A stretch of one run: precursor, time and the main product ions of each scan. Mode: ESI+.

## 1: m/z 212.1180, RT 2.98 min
strong (>30%): 194.1892
medium (5-30%): 57.9037 111.0794 119.0683 152.1612 154.1365 176.1981 184.1967
weak (<5%): 169.0941

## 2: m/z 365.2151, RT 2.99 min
strong (>30%): 347.2424
medium (5-30%): 123.1244 137.1132 179.1517 193.1220 195.1985 205.1095 247.2063 251.1715 252.2233 263.1207 264.1825 265.1835 277.1385 278.1895 293.2453 305.1869 307.2617 319.3413 321.1777 329.2432 333.2503 346.3627 348.1340
weak (<5%): 219.1738 235.2405 282.2984 323.3308

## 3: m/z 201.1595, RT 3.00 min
strong (>30%): 116.0524 159.8956
medium (5-30%): 86.1100 155.1492 183.1814
weak (<5%): 141.0994

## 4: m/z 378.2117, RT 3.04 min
strong (>30%): 99.0941 111.1502 113.1225 115.1529 123.1427 138.9439 141.1249 157.1636 248.1753 360.3149 361.2883
medium (5-30%): 85.0843 98.0746 109.1105 135.1403 137.1585 142.1341 220.1786 231.1976 247.1685 287.1956 289.3544 290.1992 300.8465 318.2582 327.3840 331.2170 342.3210

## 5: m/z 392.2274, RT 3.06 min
strong (>30%): 113.1339 337.0499 357.1887 373.3405 374.3099 375.2515
medium (5-30%): 99.0881 101.0621 109.1468 111.0901 115.1464 123.0661 125.1293 131.1433 141.1360 149.0760 157.1727 167.1745 169.0896 171.0844 262.2641 280.3073 325.2638 329.1879 332.2930 334.2585 341.2664 356.3013

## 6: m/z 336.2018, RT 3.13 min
strong (>30%): 318.2535 319.2736
medium (5-30%): 101.1385 111.1131 115.1502 123.0600 137.1529 163.0111 204.1694 218.2286 222.1808 248.2429 269.3049 276.2308 278.3183 294.1323 300.2845 301.2221
weak (<5%): 181.2105 206.2195 224.1630 236.1462 245.2837

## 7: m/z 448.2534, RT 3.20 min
strong (>30%): 318.2661 413.2683 430.3323 431.3476
medium (5-30%): 97.0740 109.1277 111.1084 113.0265 115.1371 123.1223 141.1573 155.0315 157.1599 169.1306 171.1000 181.1324 187.1301 227.1924 301.1966 308.1399 359.3780 371.2964 381.2989 385.3059 390.2302 393.2184 397.4020 402.3391

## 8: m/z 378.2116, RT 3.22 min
strong (>30%): 97.1318 99.0303 101.1392 113.0496 115.1014 123.0936 141.0178 157.0430 248.2340 360.2757 361.1997
medium (5-30%): 95.0770 109.1366 111.0276 125.1604 129.0873 137.1421 142.0739 155.1258 173.1960 231.0561 289.1800 311.2862 320.0698 327.1458 343.2325 359.4308 369.7575

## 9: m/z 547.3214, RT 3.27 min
strong (>30%): 417.2609 489.2816 528.6655 529.3252 530.3475
medium (5-30%): 123.1009 245.0827 255.1663 267.2928 269.1957 273.0923 341.1691 361.2735 373.2642 401.2554 416.2415 427.3070 447.4927 449.1668 459.1778 471.2977 473.3281 485.2099 487.0958 503.3924 511.4172 512.4109 515.3902

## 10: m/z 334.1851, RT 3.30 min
strong (>30%): 171.1152 316.2934 317.2879
medium (5-30%): 81.0593 95.1183 97.1161 99.0521 109.1386 111.0051 113.1209 123.1402 129.0092 139.1807 141.1607 149.0363 157.0927 167.1613 169.1337 183.2184 184.2224 220.0684 242.9954 259.1838 271.0809 274.1766 276.2727 299.2861
weak (<5%): 178.1656

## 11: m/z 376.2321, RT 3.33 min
strong (>30%): 99.0424 157.0675 341.2009 359.2337
medium (5-30%): 97.0711 113.0502 115.1439 123.1501 125.1160 141.1475 169.0733 357.3584 358.2888
weak (<5%): 109.0792 153.1344 155.1518 229.1636 313.3314 340.2369

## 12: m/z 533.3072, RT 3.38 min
strong (>30%): 403.2802 473.2489 515.4794 516.4358 524.8986
medium (5-30%): 137.0898 199.2185 211.1627 327.2006 343.3278 347.3327 363.4054 387.2126 413.0645 417.2527 429.3170 433.3750 435.0686 443.3267 445.2769 469.4453 471.4975 475.2972 487.4450 489.4039 497.3233 498.2916 521.8487

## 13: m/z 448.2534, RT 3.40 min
strong (>30%): 169.0828 318.2275 413.1840 430.3291 431.2759
medium (5-30%): 99.1000 101.0479 109.0858 113.1126 115.0956 123.0955 124.9749 127.1355 137.1833 141.1454 143.1349 157.1620 171.2183 187.1156 204.1539 227.0917 229.1881 301.2069 371.2832 381.3067 390.2773 397.2151 429.3919

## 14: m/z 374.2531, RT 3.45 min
strong (>30%): 86.0956 146.1135 357.2170
medium (5-30%): 113.1495 153.0569 169.0716 297.2440 311.1202 339.1677 356.2666
weak (<5%): 123.0844 137.1179 171.1755 187.1549

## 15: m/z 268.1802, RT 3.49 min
strong (>30%): 222.0673 232.2217 250.2461
medium (5-30%): 164.1486 167.1524 169.1383 170.1449 178.1791 179.1381 196.1989 209.2392 210.2151 240.2032 251.2378
weak (<5%): 138.1736 181.0474

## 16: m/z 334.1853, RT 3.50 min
strong (>30%): 113.1400 316.2340 317.2111
medium (5-30%): 99.0956 101.1156 109.0132 115.0939 121.1418 123.1453 131.0632 139.1808 141.0974 149.1233 157.1557 167.0978 169.0995 171.1340 203.2298 204.1560 220.2137 229.2457 239.2570 274.2972 276.1897 288.2120 292.3306 298.2965 299.2155

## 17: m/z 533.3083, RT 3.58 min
strong (>30%): 403.2097 473.2796 515.2734 516.2516 524.8091
medium (5-30%): 123.1105 195.1060 197.0300 229.2299 305.0912 343.2419 360.2590 361.2672 413.2650 419.2797 431.3080 435.0900 445.3374 456.3278 457.3517 475.3140 478.9545 487.2861 489.5439 497.5149 498.3054 505.3733 521.7571

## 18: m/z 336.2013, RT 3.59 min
strong (>30%): 318.2488 319.1701
medium (5-30%): 101.1407 113.1225 123.0809 164.1332 178.1520 218.2573 218.9901 222.0411 248.2680 276.2710 278.2453 289.3194 290.3048 300.2848 301.2491
weak (<5%): 121.1350 124.1163 157.1389 159.1578 206.1230 282.2610

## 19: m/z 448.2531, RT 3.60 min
strong (>30%): 169.0597 318.3092 413.1503 430.4826 431.2871
medium (5-30%): 97.0530 99.1193 101.1104 109.0694 111.1201 113.1029 115.0801 123.0864 125.1401 127.1299 137.1663 139.1075 141.1392 157.1279 165.1317 171.1548 187.1065 204.2034 371.3394 381.2974 388.3653 397.2604 429.3469

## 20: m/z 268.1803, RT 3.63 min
strong (>30%): 250.1992
medium (5-30%): 122.1409 174.2229 206.1735 208.1278 210.2269 212.1031 222.2616 251.1564
weak (<5%): 138.0917

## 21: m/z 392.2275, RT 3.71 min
strong (>30%): 157.0691 357.1111 374.3214 375.2144
medium (5-30%): 99.1074 101.0734 109.1004 111.0177 113.1306 115.0310 123.0819 125.1411 127.1647 130.9469 149.0463 167.0469 169.1012 171.1673 185.1247 262.1165 277.2444 301.2595 329.1938 332.2671 333.3179 346.4129 356.4009 373.3548

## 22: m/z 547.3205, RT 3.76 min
strong (>30%): 417.1222 529.4379 530.3736
medium (5-30%): 123.0851 177.0974 257.1702 271.1248 303.0654 341.1349 359.0419 363.1595 373.1609 419.3294 427.3442 449.1828 459.2640 470.3177 471.2830 472.2737 473.2563 487.3724 489.3720 501.4389 503.3191 511.3586 512.4038 515.3935 528.4514

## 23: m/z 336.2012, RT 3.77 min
strong (>30%): 318.2334 319.1706
medium (5-30%): 95.1174 97.1052 101.1141 109.1256 113.1163 115.0850 131.1451 164.0853 206.1456 218.0834 222.1933 248.2310 269.0938 276.1376 278.2040 290.2752 300.1604 301.2773 317.3376
weak (<5%): 169.0288 178.1602 220.2101

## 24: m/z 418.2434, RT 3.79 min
strong (>30%): 401.3132 402.1833
medium (5-30%): 123.1375 181.0962 231.1812 249.2001 251.1082 263.1163 265.2554 275.1302 287.1511 289.2306 299.2548 304.9758 319.2811 331.2427 343.2724 345.1517 347.1762 359.2149 361.2855 363.2668 373.2956 375.3115 377.1828 383.1577 384.1833 385.2389

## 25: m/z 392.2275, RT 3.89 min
strong (>30%): 157.0479 357.2213 374.2889 375.2116
medium (5-30%): 95.1284 97.1249 99.1064 101.1309 109.1167 111.0769 113.1458 115.0452 123.0658 137.1456 141.0524 149.1334 171.1373 262.2228 278.2504 279.1878 297.0208 329.2972 332.1790 341.2318 346.4036 348.2962 356.3551 373.3163

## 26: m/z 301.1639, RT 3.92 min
strong (>30%): 283.1765
medium (5-30%): 123.1394 135.1230 137.1407 171.2031 175.2266 195.1274 197.0411 201.2144 213.2280 227.1936 241.1320 243.3030 245.1632 255.2610 259.2350 265.3121 273.2765 284.2418
weak (<5%): 126.9673 169.1328 187.0554 189.1262 193.1483 239.1009 257.0676 266.2051

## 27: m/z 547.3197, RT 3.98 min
strong (>30%): 417.2664 512.4482 529.4379 530.3803
medium (5-30%): 227.1455 285.2515 362.2882 375.3230 387.2614 401.1451 403.3426 415.3102 427.3758 433.3729 442.9832 449.1499 459.3830 470.4618 475.0715 485.3304 487.4497 489.4060 501.4186 502.6801 503.3356 511.2841 515.2774 528.6497

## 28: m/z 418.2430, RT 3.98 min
strong (>30%): 95.0840 97.0646 99.0439 106.9364 109.1012 111.0452 123.0798 217.1515 221.9114 237.1888 321.0442 325.0365 401.3054

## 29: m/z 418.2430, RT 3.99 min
strong (>30%): 401.2655
medium (5-30%): 97.1180 99.0918 109.0719 123.0961 265.1797 275.2238 291.2182 293.1806 299.1976 303.3676 307.2744 343.2107 359.2982 361.2563 363.1447 373.2303 375.2957 377.3908 383.3135 384.2003 391.2193 400.4413 402.2485
weak (<5%): 149.0058 279.2178 319.2517 331.2585

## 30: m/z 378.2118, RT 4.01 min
strong (>30%): 97.1318 99.1270 113.0181 115.1181 157.1499 248.2213 359.6570 360.3117 361.2171
medium (5-30%): 85.1180 101.1199 109.1198 111.0247 137.0879 141.0676 142.1090 155.0406 191.2320 203.1791 204.0719 211.0898 231.2387 317.2981 318.2565 320.1931 327.2691 342.2155 343.3002

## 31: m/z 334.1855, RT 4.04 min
strong (>30%): 316.1426 317.1733
medium (5-30%): 99.0715 101.1388 111.1044 113.1452 115.0938 125.1046 130.9686 142.9664 149.0637 153.1205 155.1451 157.0472 164.9505 167.1071 169.0872 171.1093 204.1829 257.1705 267.2401 274.1715 299.2827 306.2268
weak (<5%): 139.1369 203.0879 271.1177 290.1576

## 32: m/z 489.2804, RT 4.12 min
strong (>30%): 471.2805 472.3813 480.8983
medium (5-30%): 123.1388 139.0506 169.2104 209.1245 211.1688 255.2028 281.1480 283.2208 285.2134 289.0645 299.1949 359.2482 383.3647 385.3298 401.1990 415.3150 427.4137 429.3127 431.3471 433.3232 443.4578 445.3610 453.3434 454.2946 470.4779

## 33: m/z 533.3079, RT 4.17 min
strong (>30%): 515.4070 516.3997 524.9427
medium (5-30%): 211.1602 269.2175 343.2761 345.2683 359.3424 360.2235 363.2571 403.1276 413.3451 433.3188 435.1730 445.3646 455.4758 457.4390 471.5585 473.3551 475.3566 477.3253 482.3905 487.3658 489.3427 497.4708 498.2620 514.4320 521.8813

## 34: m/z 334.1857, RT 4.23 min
strong (>30%): 169.0845 316.2436 317.1797
medium (5-30%): 107.1320 109.1365 111.1514 113.1154 115.1149 123.0979 127.1659 135.1592 149.0832 151.1689 155.0973 157.1416 164.0983 167.0743 171.1461 178.1296 179.1323 186.9999 204.1411 257.0356 271.2024 276.1221 288.6929 299.1756 319.0992

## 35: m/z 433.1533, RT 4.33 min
strong (>30%): 279.0938 321.0495 335.1612 377.0933 415.3012
medium (5-30%): 215.1225 223.0512 244.9970 271.1837 373.1994 396.2611 397.2070 414.3201 416.3081

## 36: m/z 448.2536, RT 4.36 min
strong (>30%): 391.1239 392.1354 431.2240
medium (5-30%): 97.1021 99.0734 108.9887 111.0268 113.0707 115.1471 123.0813 141.1668 157.0547 169.0563 187.0853 204.1039 318.1237 371.2231 373.1208 381.1541 412.4164 413.3184 429.3828 430.4326
weak (<5%): 155.0566

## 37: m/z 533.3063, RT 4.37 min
strong (>30%): 403.2553 473.2843 515.3690 516.3448 524.7720
medium (5-30%): 255.1647 271.1234 343.2321 363.2592 376.9883 413.2436 415.4811 417.3576 419.1894 433.3705 435.2378 445.3998 457.3113 459.3128 471.4392 474.4536 475.3589 477.2949 487.3663 497.5363 498.3549 514.4902 521.8917

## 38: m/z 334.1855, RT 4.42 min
strong (>30%): 113.1273 169.1653 316.2153 317.1769
medium (5-30%): 95.1171 97.0918 99.1253 101.1211 109.0562 111.1035 115.0378 123.0533 141.1572 143.0970 149.0526 157.0922 167.1571 171.1123 183.1215 204.1904 243.1297 246.2292 257.2151 271.1387 274.1966 298.9225 306.3614 315.2536

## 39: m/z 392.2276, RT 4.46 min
strong (>30%): 374.3003 375.2055
medium (5-30%): 99.0121 109.1303 113.0720 115.1468 123.0965 125.1350 127.0231 131.1019 139.1366 141.1660 149.1324 157.1537 167.1983 169.1876 171.1564 255.1830 262.2889 280.2269 329.2198 332.3326 334.4117 336.1777 341.3562 356.3414 357.2809 373.3083

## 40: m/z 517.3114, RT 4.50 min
strong (>30%): 387.2623 457.2153 499.4200 500.4347
medium (5-30%): 123.0860 181.1834 197.1337 253.2585 255.2311 271.2359 311.3100 313.2725 327.2303 329.3100 331.2491 385.2707 403.0629 417.2385 419.2425 429.3045 440.2330 441.3284 443.2887 455.2699 459.2558 471.4654 473.3687 482.5066

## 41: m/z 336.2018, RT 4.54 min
strong (>30%): 318.2462 319.2379
medium (5-30%): 97.0856 99.0525 113.1063 115.1268 123.1395 137.1029 164.1647 180.0871 204.2162 222.2606 229.1414 258.2188 276.2496 277.2430 278.2849 290.2769 294.2592 300.2356 301.2057 317.3060
weak (<5%): 111.1264 149.0424 161.1940 201.8137

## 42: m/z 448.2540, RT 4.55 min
strong (>30%): 169.0884 318.1637 392.1225 413.1334 430.3050 431.2291
medium (5-30%): 97.1057 99.0495 109.1501 111.1369 113.0289 115.0450 123.1525 127.0919 141.1626 153.1611 157.0926 165.0827 171.0818 187.1020 204.1053 225.1270 301.1736 371.2785 381.2168 391.1508 397.3355 429.2867

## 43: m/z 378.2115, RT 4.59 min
strong (>30%): 97.0694 99.0583 101.0929 111.1497 113.1058 115.0639 123.0410 157.1534 248.1989 360.2401 361.1809
medium (5-30%): 109.0636 117.0983 131.0178 137.1298 139.1149 143.1714 153.1697 171.1519 197.2507 205.1388 231.1224 249.2686 315.2813 320.2383 327.2851 333.3353 363.1678

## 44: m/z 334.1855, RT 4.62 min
strong (>30%): 316.2859 317.2305
medium (5-30%): 97.0989 100.1072 101.0428 109.0708 111.1528 113.1396 115.0997 123.1556 125.0959 127.1342 131.1723 139.1679 141.1011 149.0586 155.1560 157.1141 167.0600 169.1973 171.1821 204.1048 215.2578 243.1719 274.1292 275.1613 276.2080 299.2656

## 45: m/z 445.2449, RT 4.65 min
strong (>30%): 427.3580 428.2315
medium (5-30%): 123.0941 139.0786 169.2089 183.1609 205.9785 237.1588 253.2441 255.1129 257.1470 313.2130 329.3703 331.2482 341.1376 369.3182 371.2914 381.3834 382.2785 385.0139 387.2866 399.2647 401.2043 409.2658 410.3388 413.3184 429.1580 436.9127

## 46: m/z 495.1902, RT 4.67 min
strong (>30%): 313.1200 369.1826 439.1284 495.1903
medium (5-30%): 127.0155 179.0469 181.0261 195.0419 209.0574 227.0467 283.1095 383.0659

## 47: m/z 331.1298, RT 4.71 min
strong (>30%): 175.0255 231.0536 275.0733
medium (5-30%): 181.0703 227.0750 313.2099 314.2159
weak (<5%): 101.0697

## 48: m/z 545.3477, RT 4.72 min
strong (>30%): 415.2880 527.4399 528.3549
medium (5-30%): 197.0787 211.2480 263.2503 267.1186 271.2890 283.1730 299.0990 311.1841 343.3121 355.2817 371.3330 413.3311 417.4773 425.3289 431.4437 447.2043 457.3430 469.4275 471.5178 485.2409 487.4093 499.4283 509.4525 510.3531 526.7289

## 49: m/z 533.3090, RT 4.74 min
strong (>30%): 403.2082 515.3660 516.3723
medium (5-30%): 123.1018 255.1407 343.2813 345.2628 393.1848 405.2969 417.2829 419.1881 421.3089 429.3274 433.3404 445.2908 456.1668 457.2867 459.3119 473.3560 475.2774 477.2646 487.4019 488.2937 489.3670 497.3182 498.4304 514.6693 524.9579

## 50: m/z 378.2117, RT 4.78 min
strong (>30%): 97.1209 99.0368 101.1387 113.0693 115.1489 123.0645 141.1286 157.0861 248.1641 359.3265 360.3137 361.2448
medium (5-30%): 82.9922 121.1252 123.9866 125.1457 127.0067 137.1252 142.0848 161.1901 169.1287 191.1729 290.2975 295.1786 301.2939 318.1871 334.2944 363.2669

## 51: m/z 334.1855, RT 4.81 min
strong (>30%): 97.0930 171.1678 316.2348 317.1441
medium (5-30%): 99.1354 101.1217 109.1159 111.1407 113.0925 115.0155 123.0722 125.1597 127.1390 131.1305 141.1248 143.1891 149.1733 157.1209 167.1637 169.1297 187.0102 204.0526 271.2464 274.2192 298.2657 299.2210 306.3818 315.3564

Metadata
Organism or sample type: Homo sapiens
Instrument: LTQ Orbitrap Velos
Preparation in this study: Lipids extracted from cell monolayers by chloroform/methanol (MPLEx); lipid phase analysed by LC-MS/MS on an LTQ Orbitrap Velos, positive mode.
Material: hepatocarcinoma cell line cells
Method: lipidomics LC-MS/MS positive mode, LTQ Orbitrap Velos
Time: 72 h
Extract: chloroform/methanol lipid phase (MPLEx)
Treatment: Ebola virus infection
Study: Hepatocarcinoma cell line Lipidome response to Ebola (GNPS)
